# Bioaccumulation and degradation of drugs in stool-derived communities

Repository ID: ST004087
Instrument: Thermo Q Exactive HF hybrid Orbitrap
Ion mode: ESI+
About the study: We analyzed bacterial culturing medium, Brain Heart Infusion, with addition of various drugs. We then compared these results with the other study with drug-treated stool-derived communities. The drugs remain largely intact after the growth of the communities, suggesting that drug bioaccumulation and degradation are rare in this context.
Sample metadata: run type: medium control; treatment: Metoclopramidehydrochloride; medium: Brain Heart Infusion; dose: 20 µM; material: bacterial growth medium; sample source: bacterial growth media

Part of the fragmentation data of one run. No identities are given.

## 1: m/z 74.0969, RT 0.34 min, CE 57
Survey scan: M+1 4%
51.795 (3)
70.611 (3)
74.097 (100)

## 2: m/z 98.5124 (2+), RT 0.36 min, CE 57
55.935 (26)
56.943 (100)
57.935 (9)
57.943 (4)
64.352 (4)
72.938 (84)
87.004 (28)
90.948 (30)
113.964 (23)
131.974 (11)

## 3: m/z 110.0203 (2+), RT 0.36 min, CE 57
72.938 (14)
80.831 (6)
87.005 (100)
90.948 (7)
96.010 (23)
113.964 (52)
131.975 (25)
139.000 (6)

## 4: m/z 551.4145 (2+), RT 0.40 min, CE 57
81.070 (44)
90.948 (37)
95.086 (66)
146.974 (38)
164.985 (100)
267.268 (38)
313.274 (48)
341.305 (95)
357.209 (39)
413.234 (45)

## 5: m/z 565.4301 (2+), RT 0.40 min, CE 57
81.070 (35)
95.086 (42)
164.985 (65)
267.268 (35)
341.305 (100)
357.209 (42)
375.219 (30)
413.235 (47)
431.245 (32)
505.283 (34)

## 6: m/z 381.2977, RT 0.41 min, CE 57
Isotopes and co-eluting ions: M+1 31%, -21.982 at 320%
89.070 (6)
173.882 (6)
284.839 (7)
358.215 (9)
381.298 (100)

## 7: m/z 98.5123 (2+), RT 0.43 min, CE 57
53.130 (10)
55.935 (24)
56.943 (100)
70.066 (18)
72.938 (82)
87.005 (31)
90.948 (19)
111.168 (11)
113.964 (15)
175.149 (12)

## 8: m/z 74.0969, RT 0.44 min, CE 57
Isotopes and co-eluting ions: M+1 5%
56.050 (1)
57.070 (1)
74.097 (100)

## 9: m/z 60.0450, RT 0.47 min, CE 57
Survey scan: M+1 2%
60.045 (100)
60.081 (2)

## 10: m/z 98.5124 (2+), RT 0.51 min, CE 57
55.055 (16)
55.935 (40)
56.943 (91)
57.935 (7)
70.066 (31)
72.938 (100)
87.004 (17)
90.948 (43)
113.964 (17)
131.974 (15)

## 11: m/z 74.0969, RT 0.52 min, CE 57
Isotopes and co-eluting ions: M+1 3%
56.050 (2)
57.034 (1)
57.071 (1)
74.097 (100)

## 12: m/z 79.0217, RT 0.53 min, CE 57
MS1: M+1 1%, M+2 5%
61.011 (23)
62.019 (7)
62.990 (4)
63.998 (99)
79.022 (100)

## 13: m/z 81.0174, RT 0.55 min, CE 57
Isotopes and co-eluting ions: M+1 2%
63.007 (22)
64.015 (7)
64.986 (4)
65.994 (100)
81.017 (95)

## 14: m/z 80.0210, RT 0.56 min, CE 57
62.011 (11)
62.014 (27)
62.991 (2)
63.018 (3)
63.022 (8)
63.998 (64)
64.998 (42)
65.001 (54)
80.021 (23)
80.025 (100)

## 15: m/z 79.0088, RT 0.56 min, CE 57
61.011 (23)
62.019 (7)
62.990 (4)
63.998 (100)

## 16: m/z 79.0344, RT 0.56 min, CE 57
61.011 (22)
62.019 (7)
62.990 (4)
63.998 (100)

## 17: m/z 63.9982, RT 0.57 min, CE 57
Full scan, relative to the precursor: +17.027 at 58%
51.850 (1)
54.680 (2)
59.967 (9)
63.998 (100)

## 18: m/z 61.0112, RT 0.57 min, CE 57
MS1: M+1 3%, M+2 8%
56.259 (1)
59.503 (1)
61.011 (100)

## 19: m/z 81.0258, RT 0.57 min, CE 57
63.007 (24)
64.015 (8)
64.986 (4)
65.994 (100)

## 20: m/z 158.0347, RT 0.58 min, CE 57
61.011 (7)
62.015 (5)
63.998 (29)
64.998 (5)
65.002 (8)
79.022 (100)
80.021 (18)
80.025 (65)
95.049 (6)
140.053 (5)

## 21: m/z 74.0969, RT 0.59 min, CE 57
56.050 (1)
57.034 (1)
57.070 (1)
74.097 (100)

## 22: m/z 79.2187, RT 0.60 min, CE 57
61.011 (22)
62.019 (7)
62.991 (4)
63.998 (100)

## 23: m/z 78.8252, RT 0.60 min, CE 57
61.011 (23)
62.019 (7)
62.990 (4)
63.998 (100)

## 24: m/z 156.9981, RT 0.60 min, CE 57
61.011 (6)
63.998 (24)
79.022 (100)

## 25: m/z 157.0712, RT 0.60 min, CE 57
61.011 (4)
63.998 (19)
79.022 (100)

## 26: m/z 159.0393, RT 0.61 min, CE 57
61.011 (5)
63.007 (6)
63.998 (23)
65.994 (21)
79.022 (100)
81.017 (99)

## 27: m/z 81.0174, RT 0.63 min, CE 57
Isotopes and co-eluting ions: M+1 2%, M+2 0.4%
63.007 (24)
64.015 (7)
64.986 (4)
65.994 (100)
81.017 (95)

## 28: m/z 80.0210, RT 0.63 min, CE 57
62.011 (15)
62.015 (43)
62.991 (3)
63.018 (5)
63.022 (12)
63.998 (100)
64.998 (67)
65.002 (86)
80.021 (40)

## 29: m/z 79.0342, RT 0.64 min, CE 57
61.011 (23)
62.019 (7)
62.990 (4)
63.998 (100)

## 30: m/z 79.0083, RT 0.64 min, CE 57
61.011 (22)
62.019 (7)
62.990 (4)
63.998 (100)

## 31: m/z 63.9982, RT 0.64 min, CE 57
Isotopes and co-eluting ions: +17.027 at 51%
57.841 (2)
59.967 (6)
63.998 (100)

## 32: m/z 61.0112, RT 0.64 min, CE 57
50.575 (1)
61.011 (100)

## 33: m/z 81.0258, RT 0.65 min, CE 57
63.007 (25)
64.015 (7)
64.986 (4)
65.994 (100)

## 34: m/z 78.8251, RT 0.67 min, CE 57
61.011 (23)
62.019 (7)
62.990 (4)
63.998 (100)

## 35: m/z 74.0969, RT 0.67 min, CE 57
56.050 (2)
57.070 (1)
74.097 (100)

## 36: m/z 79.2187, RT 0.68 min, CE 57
61.011 (23)
62.019 (7)
62.990 (4)
63.998 (100)

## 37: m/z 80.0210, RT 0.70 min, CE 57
62.011 (11)
62.015 (29)
62.990 (2)
63.018 (3)
63.022 (8)
63.998 (67)
64.998 (44)
65.002 (57)
80.021 (25)
80.025 (100)

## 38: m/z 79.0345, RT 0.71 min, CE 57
61.011 (22)
62.019 (7)
62.990 (4)
63.998 (100)

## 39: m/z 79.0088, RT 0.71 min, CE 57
61.011 (23)
62.019 (7)
62.990 (4)
63.998 (100)

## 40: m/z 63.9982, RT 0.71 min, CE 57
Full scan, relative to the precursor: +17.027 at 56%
53.281 (1)
59.967 (10)
63.998 (100)

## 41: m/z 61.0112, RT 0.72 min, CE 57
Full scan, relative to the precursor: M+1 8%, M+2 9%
59.967 (4)
61.011 (100)
61.040 (31)
61.048 (5)
61.143 (1)

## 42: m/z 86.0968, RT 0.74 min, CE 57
57.058 (6)
68.050 (9)
69.034 (100)
69.070 (12)
86.097 (24)

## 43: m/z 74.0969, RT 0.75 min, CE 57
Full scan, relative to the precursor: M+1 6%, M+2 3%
56.050 (1)
57.070 (1)
74.097 (100)

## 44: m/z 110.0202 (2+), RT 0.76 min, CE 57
58.070 (49)
65.039 (25)
67.042 (31)
72.938 (15)
82.065 (41)
82.070 (17)
87.004 (92)
100.081 (100)
113.964 (30)
131.974 (24)

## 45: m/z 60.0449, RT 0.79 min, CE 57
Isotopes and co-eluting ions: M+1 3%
60.045 (100)
60.081 (2)

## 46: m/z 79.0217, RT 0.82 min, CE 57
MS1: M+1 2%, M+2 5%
61.011 (22)
62.019 (7)
62.991 (4)
63.998 (100)
79.022 (92)

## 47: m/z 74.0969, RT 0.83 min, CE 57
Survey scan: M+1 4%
56.050 (1)
57.070 (1)
74.097 (100)

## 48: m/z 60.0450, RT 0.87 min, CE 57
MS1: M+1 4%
60.045 (100)
60.067 (1)
60.081 (3)

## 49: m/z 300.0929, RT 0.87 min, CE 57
78.034 (4)
90.034 (5)
113.003 (4)
140.998 (20)
168.009 (12)
183.032 (11)
184.016 (46)
187.003 (4)
212.035 (9)
227.058 (100)

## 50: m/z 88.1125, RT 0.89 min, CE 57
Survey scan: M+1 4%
53.064 (3)
60.081 (5)
70.066 (8)
83.996 (3)
88.113 (100)

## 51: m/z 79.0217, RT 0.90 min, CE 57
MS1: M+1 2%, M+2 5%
61.011 (26)
62.019 (7)
62.991 (4)
63.998 (99)
79.022 (100)

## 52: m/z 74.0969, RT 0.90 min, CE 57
56.050 (1)
57.070 (1)
74.097 (100)

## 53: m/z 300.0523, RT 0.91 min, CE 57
78.034 (4)
90.034 (8)
113.003 (5)
140.998 (24)
168.009 (16)
183.032 (10)
184.016 (43)
187.003 (4)
212.035 (9)
227.058 (100)

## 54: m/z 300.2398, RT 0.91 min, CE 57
78.034 (3)
90.034 (6)
93.058 (4)
113.003 (3)
140.998 (19)
168.009 (11)
183.032 (11)
184.016 (49)
212.035 (10)
227.058 (100)

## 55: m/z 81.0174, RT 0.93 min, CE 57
63.007 (23)
64.015 (7)
64.986 (4)
65.994 (96)
81.017 (100)

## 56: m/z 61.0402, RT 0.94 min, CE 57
61.011 (3)
61.040 (100)

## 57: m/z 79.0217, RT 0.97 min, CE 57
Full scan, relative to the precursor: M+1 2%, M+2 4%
61.011 (24)
62.019 (7)
62.990 (4)
63.998 (100)
79.022 (95)

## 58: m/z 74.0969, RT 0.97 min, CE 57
56.050 (1)
57.034 (1)
57.070 (2)
74.097 (100)

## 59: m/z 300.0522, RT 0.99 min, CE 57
90.034 (5)
113.003 (3)
140.998 (16)
168.009 (9)
183.032 (10)
184.016 (38)
187.003 (3)
212.035 (8)
227.058 (100)

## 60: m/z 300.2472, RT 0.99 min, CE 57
140.998 (9)
168.009 (6)
183.032 (8)
184.016 (37)
212.035 (8)
227.058 (100)

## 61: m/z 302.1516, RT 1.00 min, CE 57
78.034 (4)
90.034 (9)
115.000 (5)
142.995 (28)
170.005 (17)
185.030 (10)
186.013 (45)
189.000 (5)
214.032 (8)
229.055 (100)

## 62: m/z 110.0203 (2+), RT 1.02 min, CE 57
52.003 (14)
56.970 (13)
69.045 (17)
72.937 (13)
82.066 (18)
87.004 (100)
96.010 (15)
113.964 (42)
130.861 (14)
131.975 (38)

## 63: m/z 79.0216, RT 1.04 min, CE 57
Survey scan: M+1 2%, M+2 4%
61.011 (23)
62.019 (8)
62.990 (4)
63.998 (100)
79.022 (98)

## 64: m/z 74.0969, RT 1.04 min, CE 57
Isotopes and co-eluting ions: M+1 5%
56.050 (1)
57.071 (1)
74.097 (100)

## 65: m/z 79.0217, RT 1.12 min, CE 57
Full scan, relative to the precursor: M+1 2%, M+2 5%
61.011 (22)
62.019 (7)
62.990 (4)
63.998 (100)
79.022 (92)

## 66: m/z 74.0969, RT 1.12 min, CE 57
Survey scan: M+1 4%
56.050 (1)
57.034 (1)
57.071 (2)
74.097 (100)

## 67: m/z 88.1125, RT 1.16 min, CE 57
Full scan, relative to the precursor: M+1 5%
58.911 (2)
60.081 (3)
70.066 (9)
88.113 (100)

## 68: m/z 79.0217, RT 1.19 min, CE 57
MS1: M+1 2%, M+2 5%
61.011 (24)
62.019 (7)
62.990 (4)
63.998 (100)
79.022 (96)

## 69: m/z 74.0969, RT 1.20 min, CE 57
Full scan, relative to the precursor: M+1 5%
56.050 (1)
57.034 (1)
57.071 (1)
74.097 (100)

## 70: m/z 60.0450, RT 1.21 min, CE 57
60.045 (100)
60.082 (4)

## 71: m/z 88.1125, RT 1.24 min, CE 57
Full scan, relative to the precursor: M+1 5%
60.081 (4)
70.066 (8)
75.100 (2)
88.113 (100)

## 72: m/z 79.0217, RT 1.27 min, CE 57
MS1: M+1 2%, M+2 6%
61.011 (24)
62.019 (8)
62.990 (4)
63.998 (100)
79.022 (97)

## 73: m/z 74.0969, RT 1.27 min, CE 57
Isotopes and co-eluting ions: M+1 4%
56.050 (1)
57.070 (2)
74.097 (100)

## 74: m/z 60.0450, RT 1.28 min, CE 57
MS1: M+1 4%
57.972 (1)
60.045 (100)

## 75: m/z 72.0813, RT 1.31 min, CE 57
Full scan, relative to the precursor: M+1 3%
53.039 (4)
55.055 (100)
56.050 (12)
57.058 (50)
72.081 (79)

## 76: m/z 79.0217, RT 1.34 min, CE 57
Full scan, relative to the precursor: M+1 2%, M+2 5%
61.011 (22)
62.019 (8)
62.990 (4)
63.998 (100)
79.022 (93)

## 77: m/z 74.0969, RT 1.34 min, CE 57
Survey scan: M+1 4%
56.050 (2)
57.034 (1)
57.071 (2)
74.097 (100)

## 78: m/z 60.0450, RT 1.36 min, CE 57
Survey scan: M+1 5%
60.045 (100)
60.081 (4)

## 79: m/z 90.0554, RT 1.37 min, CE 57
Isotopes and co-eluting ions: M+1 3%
61.269 (48)
73.850 (54)
90.055 (100)

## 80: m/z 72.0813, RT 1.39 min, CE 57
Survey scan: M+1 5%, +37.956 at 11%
53.039 (6)
55.055 (100)
56.050 (11)
57.058 (47)
72.081 (75)

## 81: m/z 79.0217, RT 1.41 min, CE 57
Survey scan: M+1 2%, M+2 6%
61.011 (24)
62.019 (7)
62.990 (4)
63.998 (100)
79.022 (98)

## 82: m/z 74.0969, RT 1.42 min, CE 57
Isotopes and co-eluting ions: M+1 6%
56.050 (2)
57.070 (2)
58.066 (3)
59.074 (2)
74.097 (100)

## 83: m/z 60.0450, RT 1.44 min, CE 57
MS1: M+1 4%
56.945 (1)
60.045 (100)

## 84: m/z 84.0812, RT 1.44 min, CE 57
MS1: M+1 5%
56.050 (16)
67.055 (3)
82.066 (2)
84.081 (100)

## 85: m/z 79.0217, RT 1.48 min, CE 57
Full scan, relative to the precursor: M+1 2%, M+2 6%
61.011 (23)
62.019 (7)
62.990 (4)
63.998 (100)
79.022 (95)

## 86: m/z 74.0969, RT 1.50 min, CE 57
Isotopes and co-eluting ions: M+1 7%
56.050 (2)
57.034 (1)
57.071 (2)
58.066 (9)
59.073 (5)
74.097 (100)

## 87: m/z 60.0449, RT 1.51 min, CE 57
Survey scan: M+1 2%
60.045 (100)
60.081 (3)

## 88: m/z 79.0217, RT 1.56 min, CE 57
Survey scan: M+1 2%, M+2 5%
61.011 (23)
62.019 (7)
62.990 (4)
63.998 (100)
79.022 (94)

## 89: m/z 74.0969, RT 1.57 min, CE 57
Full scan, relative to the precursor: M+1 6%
56.050 (2)
57.034 (1)
57.070 (2)
58.066 (1)
59.073 (1)
74.097 (100)

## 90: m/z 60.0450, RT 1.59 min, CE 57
60.045 (100)
60.081 (2)

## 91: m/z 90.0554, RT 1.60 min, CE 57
73.949 (73)
87.004 (90)
90.056 (100)

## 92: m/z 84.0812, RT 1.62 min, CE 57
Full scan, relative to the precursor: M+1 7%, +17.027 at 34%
56.050 (28)
61.492 (3)
84.081 (100)

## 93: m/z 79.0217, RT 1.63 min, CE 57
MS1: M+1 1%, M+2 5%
61.011 (22)
62.019 (7)
62.991 (3)
63.998 (100)
79.022 (93)

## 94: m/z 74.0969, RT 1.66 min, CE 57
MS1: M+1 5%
56.050 (1)
57.034 (1)
57.070 (8)
74.097 (100)

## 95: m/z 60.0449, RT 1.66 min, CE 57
60.045 (100)
60.081 (8)

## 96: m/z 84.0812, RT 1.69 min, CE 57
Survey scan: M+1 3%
55.055 (3)
56.050 (38)
67.055 (6)
84.081 (100)

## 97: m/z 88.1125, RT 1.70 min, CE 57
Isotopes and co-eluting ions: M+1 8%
70.066 (7)
88.113 (100)

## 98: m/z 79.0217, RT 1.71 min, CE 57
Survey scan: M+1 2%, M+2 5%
61.011 (24)
62.019 (7)
62.990 (4)
63.998 (100)
79.022 (96)

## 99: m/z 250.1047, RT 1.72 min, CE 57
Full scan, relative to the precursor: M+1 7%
114.066 (100)
207.992 (3)

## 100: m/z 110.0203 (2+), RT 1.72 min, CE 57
82.065 (26)
87.005 (100)
87.909 (13)
96.010 (20)
105.181 (14)
113.964 (49)
131.974 (32)
152.353 (13)
171.588 (13)
220.423 (16)
